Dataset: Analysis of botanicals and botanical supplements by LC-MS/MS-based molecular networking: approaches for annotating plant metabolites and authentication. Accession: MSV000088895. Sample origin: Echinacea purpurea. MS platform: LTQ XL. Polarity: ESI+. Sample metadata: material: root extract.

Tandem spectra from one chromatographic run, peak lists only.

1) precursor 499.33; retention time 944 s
157.04 3
237.08 3
251.20 3
309.23 6
321.19 3
329.06 3
338.52 5
339.19 52
340.21 2
365.18 84
366.11 6
369.42 6
381.16 31
383.21 100
384.22 14
385.39 7
407.19 39
409.35 3
411.19 4
425.26 21
433.04 4
439.25 4
441.30 4
453.55 3
481.31 32
482.39 3
495.19 3
499.20 15

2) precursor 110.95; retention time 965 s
54.91 12
56.93 3
67.05 2
68.87 75
82.84 94
89.55 58
90.32 100
92.95 66
99.44 11
110.91 92

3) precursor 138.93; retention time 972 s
68.89 3
76.84 1
78.93 1
80.97 7
82.86 5
93.04 19
94.84 22
96.89 69
97.79 12
107.08 2
109.01 3
110.98 40
121.00 100
124.81 2
139.01 22

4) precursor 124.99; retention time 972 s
54.72 1
68.83 5
78.81 3
80.86 9
82.80 11
94.91 1
96.81 43
106.92 100
124.96 10

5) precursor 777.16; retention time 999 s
254.01 4
255.10 5
267.47 11
293.32 14
317.30 6
325.22 23
326.17 4
384.59 4
390.47 8
417.25 54
435.16 17
437.36 7
473.17 7
486.17 4
533.82 9
544.58 7
545.33 4
567.11 6
569.73 7
641.29 6
659.25 26
667.40 12
685.26 100
693.76 5
714.42 7
741.44 16
745.36 10
759.37 98

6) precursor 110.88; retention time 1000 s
54.89 9
66.79 2
68.87 45
80.87 6
82.83 57
90.23 100
91.14 1
92.95 71
98.64 5
99.30 6
99.91 3
110.95 51

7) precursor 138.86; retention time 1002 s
67.16 2
69.03 4
78.67 5
80.79 4
82.90 5
92.84 12
94.96 22
95.95 1
96.91 67
97.85 13
106.74 2
108.88 1
110.90 30
118.01 2
120.92 100
121.97 2
123.94 1
139.04 17

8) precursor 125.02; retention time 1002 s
68.80 7
78.88 2
80.90 3
82.92 10
84.66 1
96.89 38
105.07 1
106.90 100
124.95 15

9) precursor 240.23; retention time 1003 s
70.98 5
80.89 18
82.92 18
85.01 8
85.95 2
94.89 56
97.03 4
98.79 3
108.91 89
120.92 2
122.94 24
156.00 9
159.92 4
165.17 12
175.59 2
180.15 5
182.99 100
183.96 4
190.10 2
196.08 4
197.96 6
198.87 10
204.10 4
212.12 6
219.61 7
222.18 28
222.91 10
240.15 45

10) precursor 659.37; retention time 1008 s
225.08 3
295.17 1
299.43 3
317.15 14
377.37 1
409.33 1
423.28 2
448.13 2
449.32 1
474.31 1
475.31 5
523.24 2
541.31 37
549.31 14
567.24 88
579.35 3
615.30 1
623.14 3
627.35 1
641.33 100

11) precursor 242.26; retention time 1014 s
99.94 9
130.00 4
142.04 70
184.11 43
186.13 100
196.22 2
214.73 2
223.94 3
224.98 1
242.26 22

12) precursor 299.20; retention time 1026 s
99.07 19
112.96 6
127.91 5
178.83 5
195.15 7
199.00 6
207.11 7
208.97 9
221.13 6
227.19 9
229.12 15
235.00 9
237.43 6
238.22 37
239.13 33
240.90 10
243.18 8
245.20 7
253.11 37
254.12 22
254.94 6
256.06 5
257.47 5
263.22 13
268.33 13
271.08 14
281.14 100
282.31 16

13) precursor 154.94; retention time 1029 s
57.03 1
68.88 2
80.90 3
84.76 3
92.91 3
94.90 14
96.74 9
98.86 6
106.90 1
108.91 52
110.98 22
112.93 13
113.85 100
118.96 7
123.05 6
125.21 3
125.95 2
126.90 13
133.99 3
134.94 2
137.03 96
155.12 5

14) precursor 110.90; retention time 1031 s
54.92 5
67.05 1
68.83 29
80.89 2
82.83 37
90.09 100
90.80 2
92.94 27
94.75 1
98.33 2
99.28 16
110.99 47

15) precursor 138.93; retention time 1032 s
56.94 1
68.79 3
78.83 2
80.80 8
83.00 1
92.95 11
94.89 17
96.82 76
97.85 20
110.92 31
118.42 4
120.98 100
139.01 20

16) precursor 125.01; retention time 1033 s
68.78 8
78.95 4
80.86 7
82.82 19
84.88 2
94.83 2
96.92 63
104.62 2
106.87 100
125.01 17

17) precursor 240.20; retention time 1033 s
70.91 6
78.86 3
80.93 20
82.89 14
84.91 12
92.97 1
94.86 72
96.82 7
98.94 5
100.88 2
108.87 94
110.35 1
112.97 2
123.02 23
134.83 2
156.03 2
162.14 1
165.13 5
182.97 100
183.95 2
194.16 2
197.35 1
198.88 5
212.24 5
222.08 13
222.96 3
224.08 1
240.15 83

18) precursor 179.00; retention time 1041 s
92.96 1
94.98 4
96.94 2
104.80 2
106.96 3
108.92 6
119.04 7
120.99 10
122.96 11
132.93 8
135.02 5
136.89 100
137.94 14
142.93 1
146.95 1
150.98 20
160.99 58
179.09 4

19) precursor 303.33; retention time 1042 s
240.19 13
241.17 27
242.10 100
285.10 4

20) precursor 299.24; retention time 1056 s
98.92 100
99.87 13
116.91 11
125.07 3
135.10 3
198.72 4
200.22 2
211.08 7
212.25 2
214.16 5
227.12 4
235.12 8
236.98 2
238.06 25
239.06 6
241.12 6
245.23 2
253.11 13
254.32 64
255.99 25
256.90 3
257.93 4
263.10 11
268.26 21
271.15 5
281.09 34
282.17 3
282.98 3

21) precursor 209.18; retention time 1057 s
93.01 5
94.92 3
96.82 4
106.85 8
109.01 7
110.96 9
112.90 4
121.05 13
122.98 9
124.91 20
132.96 5
134.98 20
136.89 6
138.93 4
146.94 3
148.91 13
150.95 15
152.94 100
162.88 19
164.96 4
166.96 38
167.84 9
173.14 11
177.09 3
181.08 42
191.05 67
193.04 2
209.12 7

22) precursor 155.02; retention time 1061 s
56.83 1
80.77 4
84.95 7
93.13 4
94.92 28
96.97 5
98.86 12
101.02 2
108.97 80
110.88 18
111.90 4
113.04 24
113.75 76
118.85 6
122.85 3
127.06 13
134.07 4
134.71 1
137.00 100
138.16 2
139.89 1
154.85 3

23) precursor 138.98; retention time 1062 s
68.84 3
78.88 2
80.80 3
82.89 3
92.98 7
94.91 14
96.84 40
97.86 9
110.98 19
120.89 100
138.95 29

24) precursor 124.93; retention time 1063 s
68.82 3
78.90 3
80.93 7
82.91 11
93.01 2
96.83 65
106.96 100
125.03 19

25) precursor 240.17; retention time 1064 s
70.97 4
80.91 26
82.96 18
84.91 6
94.93 79
96.89 9
99.03 5
108.99 100
123.02 13
124.07 2
134.77 3
142.95 2
151.66 3
165.05 10
180.06 4
181.24 7
182.98 99
183.92 7
189.96 2
194.07 5
198.13 2
198.88 8
208.19 7
212.14 10
222.09 24
223.01 2
225.26 2
240.20 79

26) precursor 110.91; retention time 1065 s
54.82 4
66.87 5
68.90 29
80.96 1
82.82 42
90.20 100
92.92 25
98.67 9
99.36 14
110.85 47

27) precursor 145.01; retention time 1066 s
74.80 3
84.92 3
88.83 2
90.84 1
103.05 12
103.74 100
104.83 5
116.89 12
123.94 2
127.04 7
129.97 5
133.43 1
144.93 16

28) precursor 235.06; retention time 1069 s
94.97 4
108.96 8
112.91 3
120.95 4
122.82 19
129.00 3
134.90 4
146.71 6
147.38 4
150.99 3
157.04 4
159.04 3
161.05 8
163.10 4
171.04 3
174.61 7
175.21 26
177.01 24
179.05 87
189.14 21
190.88 4
193.01 32
194.04 15
199.14 4
207.18 38
217.08 100
220.06 4
226.15 5

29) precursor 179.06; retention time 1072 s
94.85 6
104.97 2
106.90 3
109.03 3
118.93 6
120.89 14
122.91 8
132.98 6
135.01 3
136.90 100
137.90 11
151.00 12
160.92 58
179.03 1

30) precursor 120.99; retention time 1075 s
78.89 10
92.86 100
104.90 37
120.99 36

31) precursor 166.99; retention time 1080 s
56.93 1
80.87 2
82.34 1
82.96 4
84.90 2
92.90 3
94.84 9
97.00 3
104.80 4
106.91 24
108.99 38
110.88 18
120.98 37
122.32 4
123.00 31
124.89 27
125.85 15
131.05 2
139.01 43
146.06 4
148.94 100
151.90 2
166.98 5

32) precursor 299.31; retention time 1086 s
98.94 42
99.88 3
108.85 3
116.95 4
151.07 2
183.03 4
194.93 2
200.01 2
201.08 6
211.11 2
215.18 4
225.02 3
228.98 3
238.15 18
239.19 7
241.15 3
244.46 2
252.95 10
254.16 29
255.07 3
256.11 5
257.24 4
263.22 14
268.30 100
271.01 2
281.16 46
282.34 37
299.42 3

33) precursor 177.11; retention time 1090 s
57.09 1
88.78 5
92.88 2
94.95 2
106.92 7
108.90 1
116.99 1
118.98 14
120.86 11
130.99 3
132.93 8
134.93 39
135.86 1
144.95 2
147.05 1
148.99 46
159.01 100
162.02 1
177.08 2

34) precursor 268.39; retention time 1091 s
76.97 7
80.85 35
84.93 7
94.91 61
97.07 15
108.92 35
111.12 20
122.98 32
123.82 7
137.11 19
168.74 8
186.16 10
193.17 13
194.09 10
195.84 9
210.13 20
211.06 34
221.19 7
222.12 9
224.97 22
226.03 11
227.06 42
232.00 9
240.01 19
250.06 100
251.11 22
252.96 17
268.27 38

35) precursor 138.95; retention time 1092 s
68.76 2
78.94 2
80.91 4
82.93 2
92.90 5
94.81 11
96.88 48
97.83 12
110.94 18
114.05 1
118.34 2
121.02 100
127.02 1
138.91 41

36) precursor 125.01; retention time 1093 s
68.77 5
78.88 4
80.86 6
82.90 13
84.77 1
92.98 2
96.83 68
103.96 1
106.90 100
125.02 15

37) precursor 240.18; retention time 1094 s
70.93 3
80.82 24
82.97 14
84.95 5
94.96 86
96.93 8
105.02 2
108.97 100
122.95 28
145.20 2
151.98 3
164.89 12
166.05 2
167.47 4
170.05 3
174.04 2
181.34 6
183.02 82
184.05 5
194.06 8
197.97 8
199.02 20
204.02 6
212.13 8
219.31 4
222.14 30
226.17 2
240.22 65

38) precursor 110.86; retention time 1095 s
54.81 2
68.83 23
82.83 25
90.25 100
92.97 29
98.50 1
99.46 4
110.94 35

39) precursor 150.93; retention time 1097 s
56.88 4
63.06 1
78.82 2
80.86 12
85.05 1
89.06 3
92.83 12
95.00 32
104.87 5
107.00 31
107.80 3
108.91 100
109.76 6
120.94 9
122.39 5
123.00 78
130.04 8
133.03 36
133.99 3
141.64 1
151.03 13

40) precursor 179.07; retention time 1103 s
94.98 4
107.00 3
108.95 5
119.03 4
120.98 10
122.98 4
133.00 7
134.94 3
136.92 100
137.90 13
151.03 10
160.98 55
179.05 3

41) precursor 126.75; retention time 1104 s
56.81 3
68.86 3
70.80 2
80.92 7
82.91 7
84.14 4
84.86 9
94.95 2
96.69 1
97.87 2
98.94 18
105.80 2
108.27 11
108.98 100
109.99 1
126.91 3

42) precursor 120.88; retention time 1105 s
78.80 12
92.93 100
104.96 44
120.87 48

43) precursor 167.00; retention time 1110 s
56.86 1
68.92 2
82.90 3
92.96 1
94.78 9
96.89 5
106.98 20
108.98 25
110.91 10
120.86 28
122.98 48
124.91 21
125.86 9
130.94 1
137.23 2
139.00 27
146.34 1
148.98 100
152.04 2

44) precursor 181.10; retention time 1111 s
79.21 1
80.97 5
92.97 2
94.92 3
96.85 3
107.00 8
108.93 2
110.82 4
120.92 19
122.96 38
124.97 6
134.96 14
136.21 1
137.05 5
139.01 26
139.89 8
145.18 1
153.03 8
160.27 2
163.04 100
166.05 1
181.07 4

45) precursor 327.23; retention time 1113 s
122.88 14
132.85 6
137.01 14
177.03 6
181.23 6
197.05 28
199.06 10
205.08 5
214.98 14
227.17 6
230.55 10
231.17 9
237.09 17
239.05 12
253.05 10
255.21 9
266.08 21
266.68 6
267.29 7
269.13 10
273.21 7
281.11 17
282.35 29
285.58 8
291.18 17
296.15 7
299.21 7
309.13 100

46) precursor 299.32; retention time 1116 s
94.91 2
98.92 4
223.25 2
235.29 2
237.66 2
238.32 4
239.12 1
253.07 4
254.26 4
256.25 3
257.13 1
263.17 2
268.22 100
271.20 2
281.07 11
282.28 25
283.07 2

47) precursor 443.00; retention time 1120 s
182.99 22
193.03 30
207.17 20
223.02 20
237.24 60
238.97 31
243.10 30
254.98 100
283.14 40
293.11 45
307.64 26
311.26 33
325.28 53
327.36 60
348.17 24
355.32 38
356.72 25
369.12 50
381.32 40
382.31 53
396.24 32
404.64 26
406.19 67
407.33 40
411.39 56
415.16 22
424.58 48
425.37 86

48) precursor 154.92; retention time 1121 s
80.93 3
84.84 3
92.84 2
94.94 15
96.88 9
98.89 9
108.97 50
110.88 14
112.88 14
113.83 82
118.99 3
122.99 7
126.88 16
133.93 1
136.97 100
137.99 2
155.06 5

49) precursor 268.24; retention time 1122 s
76.72 3
78.83 5
80.86 59
82.80 13
84.92 13
92.78 4
94.92 100
96.91 33
98.90 2
106.85 2
108.91 77
110.96 35
112.93 3
123.00 59
124.67 3
137.04 29
141.25 2
151.03 10
193.08 8
211.06 73
212.05 2
221.96 5
224.31 2
226.27 6
232.09 2
240.18 11
250.12 15
268.24 89

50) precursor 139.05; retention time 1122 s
68.99 3
78.85 1
80.84 6
82.92 1
92.97 8
94.91 11
96.85 47
97.86 10
106.82 1
109.54 2
110.91 17
118.29 3
120.95 100
139.02 22

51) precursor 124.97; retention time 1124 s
66.91 1
68.78 4
78.87 2
80.89 9
82.93 13
96.93 75
106.94 100
124.90 15
